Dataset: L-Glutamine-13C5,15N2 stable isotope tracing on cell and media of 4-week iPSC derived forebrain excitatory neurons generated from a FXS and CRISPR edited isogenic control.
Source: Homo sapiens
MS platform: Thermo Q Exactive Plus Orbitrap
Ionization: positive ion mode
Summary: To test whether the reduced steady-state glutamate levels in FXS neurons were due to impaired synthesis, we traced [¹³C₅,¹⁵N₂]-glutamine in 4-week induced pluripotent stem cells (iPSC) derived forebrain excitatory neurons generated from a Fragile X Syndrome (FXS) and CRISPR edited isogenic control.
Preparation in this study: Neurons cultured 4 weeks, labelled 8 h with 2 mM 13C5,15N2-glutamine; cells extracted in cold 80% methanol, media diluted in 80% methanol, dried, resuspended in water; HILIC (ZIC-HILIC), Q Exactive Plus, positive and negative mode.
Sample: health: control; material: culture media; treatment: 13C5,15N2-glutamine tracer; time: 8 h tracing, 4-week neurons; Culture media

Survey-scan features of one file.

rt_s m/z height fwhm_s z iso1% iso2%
4 206.025 7.6e5 6 - - -
4 190.051 3.9e5 6 - - -
4 108.081 1.5e5 6 - - -
4 127.123 1.3e5 6 - - -
4 160.902 1.2e5 6 - - -
4 184.074 1.0e5 7 - - -
4 163.098 9.6e4 36 - - -
4 123.092 8.5e4 80 - - -
7 400.887 2.3e4 13 - - -
9 71.069 2.4e4 9 - - -
10 118.087 3.3e5 9 - - -
10 101.071 1.4e5 71 - - -
12 100.113 5.4e5 6 - - -
12 122.072 2.7e5 52 1 8 -
12 149.082 8.3e4 64 - - -
12 214.217 2.5e4 10 - - -
12 182.191 2.1e4 7 - - -
12 162.066 2.1e4 17 - - -
13 167.090 2.0e4 12 - - -
15 125.038 2.5e4 32 - - -
15 267.195 2.2e4 16 - - -
15 164.107 2.0e4 9 - - -
16 98.072 5.7e5 71 - - -
16 100.113 5.4e5 7 - - -
16 127.087 2.1e5 99 - - -
16 93.041 2.6e4 26 - - -
17 126.078 2.2e4 17 - - -
17 189.123 2.2e4 16 - - -
17 220.119 2.1e4 10 - - -
17 156.113 2.1e4 15 - - -
17 194.129 1.9e4 12 - - -
19 110.097 3.5e4 41 - - -
20 85.077 1.1e5 90 - - -
20 280.121 3.4e4 25 - - -
20 98.080 3.3e4 36 - - -
20 132.077 2.4e4 13 - - -
20 107.050 2.1e4 10 - - -
20 207.113 1.9e4 12 - - -
20 164.070 1.8e4 12 - - -
22 105.045 1.2e5 10 - - -
